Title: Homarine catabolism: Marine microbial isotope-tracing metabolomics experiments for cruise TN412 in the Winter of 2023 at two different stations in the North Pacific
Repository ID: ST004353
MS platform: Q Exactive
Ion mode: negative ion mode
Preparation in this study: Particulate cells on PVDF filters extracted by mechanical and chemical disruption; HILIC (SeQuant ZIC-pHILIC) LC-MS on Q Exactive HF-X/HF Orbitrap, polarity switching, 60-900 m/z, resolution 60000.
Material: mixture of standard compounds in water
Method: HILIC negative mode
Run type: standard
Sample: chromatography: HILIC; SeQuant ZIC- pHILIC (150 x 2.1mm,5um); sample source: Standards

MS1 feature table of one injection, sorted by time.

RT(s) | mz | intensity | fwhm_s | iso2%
64 | 80.965 | 4.0e4 | 13 | -
64 | 78.918 | 3.5e4 | 17 | -
65 | 123.901 | 5.0e4 | 39 | -
65 | 96.008 | 2.6e4 | 8 | -
66 | 146.965 | 1.9e5 | 50 | -
67 | 206.163 | 6.6e4 | 6 | -
67 | 348.388 | 5.2e4 | 14 | -
68 | 227.202 | 4.8e4 | 39 | -
68 | 129.055 | 4.5e4 | 42 | -
70 | 114.935 | 8.4e4 | 14 | -
70 | 61.027 | 6.9e4 | 12 | -
70 | 95.975 | 3.5e4 | 7 | -
71 | 325.185 | 4.1e4 | 16 | -
71 | 417.976 | 2.8e4 | 7 | -
72 | 82.960 | 4.3e4 | 17 | -
72 | 124.001 | 4.0e4 | 25 | -
73 | 76.969 | 1.4e5 | 75 | -
73 | 484.851 | 5.0e4 | 7 | -
73 | 401.370 | 4.4e4 | 21 | -
74 | 96.008 | 3.6e4 | 7 | -
75 | 107.049 | 2.6e4 | 8 | -
76 | 171.102 | 4.5e4 | 6 | -
76 | 546.105 | 3.6e4 | 8 | -
76 | 228.070 | 3.3e4 | 7 | -
78 | 61.017 | 1.9e5 | 4 | -
79 | 545.101 | 1.1e5 | 16 | -
79 | 281.249 | 3.9e4 | 35 | -
81 | 141.000 | 1.2e5 | 32 | -
81 | 239.067 | 1.2e5 | 9 | -
81 | 290.140 | 7.1e4 | 10 | -
82 | 111.019 | 4.4e4 | 26 | -
82 | 206.163 | 3.9e4 | 25 | -
84 | 262.145 | 4.9e4 | 9 | -
84 | 272.922 | 4.8e4 | 14 | -
86 | 114.935 | 9.2e4 | 7 | -
87 | 239.060 | 7.7e4 | 15 | -
87 | 99.044 | 3.8e4 | 28 | -
88 | 61.017 | 1.7e5 | 5 | -
88 | 106.040 | 1.0e5 | 16 | -
88 | 435.059 | 3.7e4 | 5 | -
88 | 100.039 | 3.4e4 | 14 | -
89 | 265.937 | 9.4e4 | 5 | -
89 | 323.063 | 7.5e4 | 8 | -
90 | 123.901 | 4.6e4 | 11 | -
90 | 263.939 | 1.1e5 | 6 | -
91 | 212.132 | 6.3e4 | 17 | -
91 | 223.028 | 5.0e4 | 9 | -
91 | 206.950 | 3.0e4 | 6 | -
93 | 116.933 | 5.2e4 | 20 | -
94 | 260.156 | 5.2e4 | 22 | -
95 | 333.156 | 5.6e4 | 11 | -
96 | 149.009 | 7.3e4 | 7 | -
96 | 143.071 | 3.4e4 | 11 | -
96 | 289.166 | 3.1e4 | 7 | -
96 | 110.939 | 2.4e4 | 7 | -
97 | 171.138 | 9.2e4 | 19 | -
98 | 227.008 | 3.2e4 | 7 | -
99 | 166.040 | 5.4e4 | 5 | -
99 | 94.992 | 4.9e4 | 71 | -
99 | 145.970 | 3.4e4 | 16 | -
100 | 114.935 | 9.6e4 | 6 | -
100 | 82.960 | 5.3e4 | 9 | -
100 | 123.901 | 4.9e4 | 7 | -
100 | 417.976 | 4.4e4 | 13 | -
100 | 325.185 | 3.6e4 | 5 | -
101 | 175.097 | 1.7e5 | 7 | -
102 | 80.916 | 7.0e4 | 15 | -
102 | 78.918 | 6.4e4 | 16 | -
103 | 123.044 | 4.0e4 | 8 | -
105 | 147.084 | 1.6e5 | 8 | -
108 | 215.128 | 5.1e4 | 7 | -
108 | 304.112 | 4.8e4 | 5 | -
108 | 93.017 | 3.9e4 | 10 | -
109 | 61.027 | 7.8e4 | 39 | -
109 | 225.008 | 3.9e4 | 8 | -
110 | 141.000 | 1.3e5 | 5 | -
110 | 171.102 | 6.0e4 | 16 | -
111 | 514.964 | 6.5e4 | 9 | -
111 | 250.037 | 4.3e4 | 23 | -
111 | 477.913 | 3.9e4 | 9 | -
111 | 123.897 | 3.3e4 | 19 | -
111 | 100.039 | 3.2e4 | 5 | -
111 | 219.013 | 5.4e4 | 10 | -
111 | 283.629 | 5.0e4 | 24 | -
112 | 145.050 | 1.7e5 | 7 | -
112 | 343.027 | 1.0e5 | 8 | -
112 | 408.999 | 8.8e4 | 8 | -
113 | 197.118 | 6.2e4 | 11 | -
114 | 131.070 | 1.1e5 | 6 | -
114 | 140.977 | 4.2e4 | 14 | -
114 | 95.975 | 3.9e4 | 12 | -
115 | 217.108 | 2.0e5 | 7 | -
115 | 187.061 | 1.5e5 | 7 | -
115 | 273.098 | 1.3e5 | 9 | -
115 | 223.097 | 8.1e4 | 5 | -
115 | 227.202 | 4.8e4 | 19 | -
115 | 245.103 | 4.4e4 | 5 | -
116 | 116.933 | 5.6e4 | 11 | -
117 | 177.091 | 8.6e4 | 9 | -
117 | 145.983 | 5.7e4 | 20 | -
117 | 123.044 | 3.9e4 | 7 | -
117 | 173.081 | 3.4e4 | 5 | -
117 | 184.007 | 2.9e4 | 5 | -
118 | 61.002 | 2.0e5 | 7 | -
118 | 83.013 | 1.8e5 | 9 | -
118 | 240.043 | 1.0e5 | 6 | -
120 | 147.065 | 1.9e5 | 6 | -
120 | 129.091 | 1.1e5 | 12 | -
120 | 145.970 | 3.5e4 | 5 | -
121 | 157.086 | 7.3e4 | 9 | -
121 | 212.018 | 6.4e4 | 24 | -
121 | 546.825 | 4.1e4 | 12 | -
121 | 115.003 | 4.4e4 | 17 | -
122 | 101.980 | 4.1e4 | 16 | -
123 | 68.995 | 7.6e4 | 5 | -
124 | 201.113 | 1.6e5 | 8 | -
125 | 61.017 | 2.0e5 | 8 | -
126 | 213.113 | 1.7e5 | 8 | -
127 | 131.034 | 8.3e4 | 7 | -
127 | 145.123 | 4.5e4 | 5 | -
128 | 114.935 | 8.6e4 | 36 | -
129 | 203.092 | 1.1e5 | 6 | -
130 | 212.016 | 5.9e4 | 15 | -
131 | 61.017 | 2.0e5 | 12 | -
131 | 149.027 | 1.8e5 | 6 | -
131 | 80.916 | 1.6e5 | 11 | -
131 | 61.027 | 1.0e5 | 23 | -
132 | 159.066 | 1.8e5 | 6 | -
132 | 103.039 | 1.2e5 | 5 | -
132 | 78.918 | 1.2e5 | 8 | -
132 | 212.876 | 6.3e4 | 30 | -
132 | 473.283 | 6.0e4 | 45 | -
132 | 159.048 | 5.9e4 | 5 | -
132 | 96.976 | 5.9e4 | 11 | -
132 | 221.154 | 5.1e4 | 41 | -
132 | 154.087 | 1.3e5 | 13 | -
132 | 275.114 | 1.1e5 | 5 | -
132 | 226.994 | 5.9e4 | 13 | -
133 | 74.990 | 1.0e5 | 7 | -
133 | 212.017 | 7.4e4 | 50 | -
133 | 151.039 | 3.6e4 | 26 | -
135 | 123.044 | 1.1e5 | 4 | -
136 | 141.000 | 1.3e5 | 42 | -
137 | 135.044 | 1.8e5 | 3 | -
138 | 129.055 | 1.3e5 | 5 | -
138 | 135.970 | 1.0e5 | 9 | -
138 | 146.024 | 7.8e4 | 22 | -
138 | 143.070 | 6.8e4 | 15 | -
139 | 123.901 | 6.1e4 | 61 | -
140 | 61.027 | 6.8e4 | 9 | -
141 | 268.925 | 6.0e4 | 14 | -
141 | 483.948 | 4.9e4 | 16 | -
142 | 296.082 | 8.6e4 | 13 | -
143 | 546.824 | 4.5e4 | 9 | -
143 | 367.882 | 6.0e4 | 11 | -
143 | 117.055 | 4.4e4 | 9 | -
144 | 82.960 | 4.9e4 | 16 | -
145 | 94.992 | 6.5e4 | 45 | -
145 | 157.011 | 4.3e4 | 7 | -
147 | 83.024 | 1.1e5 | 12 | -
148 | 312.012 | 1.0e5 | 29 | -
148 | 171.102 | 2.6e4 | 4 | -
149 | 107.035 | 6.6e4 | 7 | -
150 | 311.169 | 4.3e4 | 5 | -
151 | 377.983 | 8.7e4 | 119 | -
151 | 101.980 | 4.5e4 | 20 | -
151 | 250.036 | 4.2e4 | 12 | -
151 | 87.008 | 3.9e4 | 29 | -
152 | 283.629 | 4.2e4 | 12 | -
152 | 95.975 | 4.2e4 | 17 | -
152 | 123.044 | 2.4e4 | 7 | -
155 | 61.027 | 7.3e4 | 16 | -
155 | 115.003 | 4.8e4 | 7 | -
156 | 61.011 | 4.9e4 | 6 | -
156 | 217.072 | 3.1e4 | 7 | -
159 | 546.825 | 3.7e4 | 8 | -
160 | 157.011 | 3.8e4 | 8 | -
162 | 417.976 | 5.5e4 | 46 | -
162 | 127.039 | 4.7e4 | 16 | -
164 | 111.019 | 3.9e4 | 7 | -
165 | 273.917 | 3.9e4 | 6 | -
165 | 93.017 | 3.3e4 | 18 | -
166 | 83.013 | 6.3e4 | 27 | -
166 | 184.007 | 5.0e4 | 26 | -
166 | 80.916 | 3.4e4 | 20 | -
167 | 171.102 | 4.2e4 | 10 | -
168 | 206.163 | 3.7e4 | 16 | -
168 | 226.982 | 3.4e4 | 7 | -
169 | 61.027 | 7.0e4 | 22 | -
169 | 123.904 | 2.8e4 | 10 | -
171 | 114.935 | 9.7e4 | 34 | -
171 | 277.060 | 7.5e4 | 38 | -
173 | 337.906 | 1.9e5 | 91 | -
173 | 325.066 | 7.3e4 | 25 | -
173 | 228.070 | 3.9e4 | 8 | -
173 | 100.039 | 3.9e4 | 8 | -
174 | 242.086 | 6.7e4 | 29 | -
174 | 61.004 | 5.4e4 | 30 | -
177 | 106.040 | 1.3e5 | 4 | -
177 | 61.036 | 6.7e4 | 27 | -
177 | 283.629 | 4.7e4 | 23 | -
177 | 250.036 | 3.3e4 | 11 | -
178 | 141.000 | 1.5e5 | 38 | -
178 | 483.174 | 4.4e4 | 18 | -
178 | 116.933 | 4.7e4 | 70 | -
179 | 126.038 | 1.9e5 | 35 | -
180 | 139.937 | 2.4e4 | 7 | -
181 | 263.065 | 1.8e5 | 32 | -
181 | 303.058 | 9.6e4 | 38 | -
181 | 150.027 | 4.4e4 | 39 | -
181 | 184.007 | 2.8e4 | 8 | -
182 | 95.975 | 4.2e4 | 15 | -
185 | 127.050 | 4.7e4 | 6 | -
185 | 205.071 | 3.2e4 | 8 | -
186 | 115.003 | 4.0e4 | 19 | -
187 | 111.019 | 2.9e4 | 9 | -
188 | 61.998 | 9.4e4 | 10 | -
188 | 87.008 | 3.3e4 | 10 | -
190 | 151.023 | 1.7e5 | 41 | -
190 | 61.036 | 5.8e4 | 9 | -
190 | 119.034 | 3.7e4 | 9 | -
191 | 228.070 | 4.2e4 | 11 | -
191 | 123.861 | 2.6e4 | 15 | -
192 | 61.027 | 8.0e4 | 32 | -
192 | 157.011 | 4.4e4 | 5 | -
192 | 93.017 | 3.5e4 | 15 | -
193 | 137.940 | 1.6e5 | 155 | -
193 | 209.043 | 6.4e4 | 21 | -
193 | 112.998 | 5.6e4 | 20 | -
193 | 61.010 | 5.0e4 | 9 | -
193 | 82.960 | 4.8e4 | 28 | -
193 | 170.028 | 3.6e4 | 7 | -
194 | 212.018 | 8.1e4 | 43 | -
194 | 115.003 | 4.9e4 | 10 | -
195 | 184.007 | 6.3e4 | 16 | -
197 | 76.969 | 1.7e5 | 61 | -
197 | 151.039 | 4.6e4 | 18 | -
198 | 212.132 | 7.5e4 | 118 | -
199 | 102.027 | 1.1e5 | 71 | -
199 | 268.925 | 4.9e4 | 12 | -
199 | 283.629 | 4.3e4 | 11 | -
200 | 86.024 | 7.9e4 | 19 | -
200 | 122.032 | 6.9e4 | 25 | -
201 | 61.017 | 1.8e5 | 13 | -
201 | 325.185 | 4.6e4 | 7 | -
201 | 226.976 | 3.7e4 | 13 | -
202 | 211.279 | 5.9e4 | 108 | -
202 | 417.976 | 4.4e4 | 11 | -
203 | 283.638 | 7.1e4 | 432 | -
203 | 171.066 | 5.9e4 | 74 | -
203 | 135.035 | 3.9e4 | 11 | -
204 | 235.121 | 1.3e5 | 210 | -
205 | 141.000 | 1.5e5 | 72 | -
205 | 206.163 | 5.3e4 | 30 | -
205 | 111.019 | 4.0e4 | 8 | -
205 | 189.076 | 3.9e4 | 10 | -
206 | 148.069 | 9.7e4 | 11 | -
207 | 143.071 | 5.3e4 | 56 | -
208 | 61.027 | 9.8e4 | 5 | -
209 | 146.965 | 2.0e5 | 67 | -
209 | 227.202 | 6.4e4 | 49 | -
209 | 228.070 | 5.0e4 | 6 | -
210 | 212.876 | 5.8e4 | 99 | -
210 | 61.005 | 5.1e4 | 15 | -
210 | 268.925 | 5.5e4 | 13 | -
210 | 123.901 | 4.4e4 | 24 | -
211 | 108.056 | 2.0e5 | 18 | -
211 | 107.035 | 1.1e5 | 7 | -
211 | 117.018 | 4.6e4 | 56 | -
211 | 99.044 | 4.5e4 | 9 | -
213 | 325.185 | 4.0e4 | 7 | -
213 | 145.983 | 3.3e4 | 9 | -
214 | 123.912 | 2.4e4 | 9 | -
215 | 115.003 | 3.7e4 | 9 | -
218 | 284.268 | 1.4e5 | 198 | -
218 | 92.024 | 5.8e4 | 10 | -
219 | 132.037 | 5.0e4 | 24 | -
220 | 79.956 | 3.2e4 | 4 | -
221 | 83.024 | 1.3e5 | 6 | -
221 | 61.027 | 7.9e4 | 21 | -
221 | 109.040 | 7.4e4 | 9 | -
221 | 135.035 | 3.9e4 | 4 | -
221 | 281.249 | 3.5e4 | 9 | -
221 | 417.976 | 3.2e4 | 6 | -
223 | 116.933 | 4.6e4 | 13 | -
223 | 151.039 | 3.7e4 | 11 | -
223 | 226.972 | 3.3e4 | 18 | -
224 | 146.024 | 6.1e4 | 77 | -
224 | 227.202 | 5.5e4 | 42 | -
224 | 184.007 | 4.1e4 | 26 | -
224 | 187.061 | 3.5e4 | 7 | -
225 | 165.111 | 6.5e4 | 26 | -
225 | 157.086 | 3.2e4 | 7 | -
226 | 212.132 | 7.2e4 | 22 | -
226 | 117.018 | 4.6e4 | 6 | -
227 | 251.098 | 5.4e4 | 23 | -
227 | 209.043 | 5.0e4 | 10 | -
228 | 80.916 | 1.1e5 | 18 | -
228 | 114.935 | 9.0e4 | 19 | -
229 | 79.956 | 3.9e4 | 6 | -
229 | 96.959 | 3.6e4 | 25 | -
229 | 212.016 | 5.7e4 | 7 | -
229 | 87.008 | 5.2e4 | 33 | -
231 | 312.069 | 8.3e4 | 29 | -
232 | 334.077 | 7.1e4 | 30 | -
232 | 440.861 | 3.3e4 | 14 | -
233 | 135.043 | 8.8e4 | 26 | -
233 | 61.027 | 7.6e4 | 4 | -
233 | 501.197 | 3.4e4 | 7 | -
235 | 78.918 | 9.6e4 | 23 | -
236 | 313.091 | 7.4e4 | 19 | -
236 | 205.071 | 4.2e4 | 12 | -
237 | 92.024 | 4.8e4 | 7 | -
238 | 107.035 | 1.4e5 | 7 | -
238 | 160.062 | 5.6e4 | 23 | -
239 | 61.036 | 9.0e4 | 73 | -
239 | 96.959 | 4.0e4 | 8 | -
239 | 157.012 | 4.0e4 | 18 | -
239 | 151.039 | 3.7e4 | 16 | -
240 | 272.077 | 1.2e5 | 29 | -
240 | 171.138 | 6.9e4 | 47 | -
240 | 109.040 | 6.2e4 | 8 | -
240 | 138.067 | 2.4e4 | 8 | -
241 | 325.185 | 4.4e4 | 47 | -
241 | 417.976 | 3.5e4 | 23 | -
241 | 99.044 | 3.5e4 | 15 | -
241 | 212.017 | 6.2e4 | 39 | -
242 | 184.007 | 4.3e4 | 32 | -
243 | 226.969 | 4.0e4 | 30 | -
244 | 95.975 | 5.6e4 | 80 | -
244 | 206.163 | 4.5e4 | 42 | -
244 | 115.003 | 3.6e4 | 15 | -
245 | 189.076 | 5.1e4 | 15 | -
246 | 123.901 | 5.5e4 | 20 | -
246 | 209.043 | 3.7e4 | 11 | -
246 | 112.998 | 3.5e4 | 7 | -
247 | 61.027 | 8.4e4 | 19 | -
247 | 187.061 | 2.9e4 | 6 | -
250 | 157.086 | 3.4e4 | 12 | -
251 | 87.008 | 4.1e4 | 24 | -
252 | 281.249 | 3.6e4 | 19 | -
253 | 61.027 | 7.2e4 | 5 | -
253 | 228.070 | 3.2e4 | 16 | -
253 | 171.066 | 2.8e4 | 7 | -
253 | 113.060 | 1.0e5 | 41 | -
253 | 109.040 | 5.7e4 | 10 | -
253 | 133.032 | 3.7e4 | 31 | -
255 | 61.027 | 6.9e4 | 16 | -
255 | 311.169 | 6.4e4 | 23 | -
255 | 82.960 | 4.4e4 | 23 | -
256 | 99.008 | 1.7e5 | 37 | -
257 | 143.071 | 3.1e4 | 11 | -
259 | 138.019 | 8.4e4 | 19 | -
260 | 283.629 | 4.5e4 | 48 | -
260 | 96.959 | 3.9e4 | 8 | -
260 | 94.992 | 2.8e4 | 10 | -
261 | 115.075 | 1.7e5 | 70 | -
261 | 101.060 | 1.4e5 | 56 | -
262 | 157.050 | 1.2e5 | 33 | -
263 | 97.065 | 4.8e4 | 38 | -
263 | 101.980 | 4.4e4 | 21 | -
263 | 111.019 | 3.2e4 | 11 | -
264 | 95.979 | 1.1e5 | 69 | -
264 | 203.056 | 3.8e4 | 16 | -
264 | 123.920 | 2.5e4 | 10 | -
265 | 185.045 | 1.4e5 | 30 | -
265 | 117.018 | 4.3e4 | 24 | -
266 | 336.328 | 1.1e5 | 48 | -
266 | 171.102 | 2.9e4 | 16 | -
266 | 146.097 | 2.9e4 | 6 | -
267 | 61.004 | 5.8e4 | 7 | -
270 | 141.055 | 6.9e4 | 37 | -
271 | 107.049 | 5.1e4 | 8 | -
271 | 151.039 | 3.6e4 | 16 | -
272 | 111.019 | 2.4e4 | 5 | -
273 | 86.024 | 5.3e4 | 58 | -
273 | 165.040 | 3.8e4 | 6 | -
273 | 135.035 | 3.6e4 | 12 | -
273 | 154.947 | 3.3e4 | 14 | -
275 | 115.003 | 3.8e4 | 27 | -
276 | 170.996 | 9.1e4 | 78 | -
276 | 61.027 | 8.3e4 | 27 | -
276 | 250.037 | 5.6e4 | 27 | -
281 | 61.027 | 8.5e4 | 20 | -
282 | 110.957 | 5.7e4 | 8 | -
282 | 111.019 | 3.4e4 | 7 | -
285 | 61.115 | 1.7e5 | 8 | -
285 | 82.960 | 3.7e4 | 16 | -
285 | 220.009 | 9.3e4 | 16 | -
285 | 211.279 | 4.0e4 | 16 | -
285 | 184.007 | 3.7e4 | 16 | -
285 | 93.017 | 3.4e4 | 26 | -
286 | 133.032 | 2.9e4 | 6 | -
287 | 157.012 | 8.3e4 | 10 | -
288 | 175.023 | 7.7e4 | 13 | -
288 | 293.052 | 4.5e4 | 8 | -
288 | 79.956 | 3.8e4 | 15 | -
289 | 197.005 | 3.6e4 | 8 | -
289 | 123.923 | 2.4e4 | 10 | -
290 | 129.055 | 1.3e5 | 81 | -
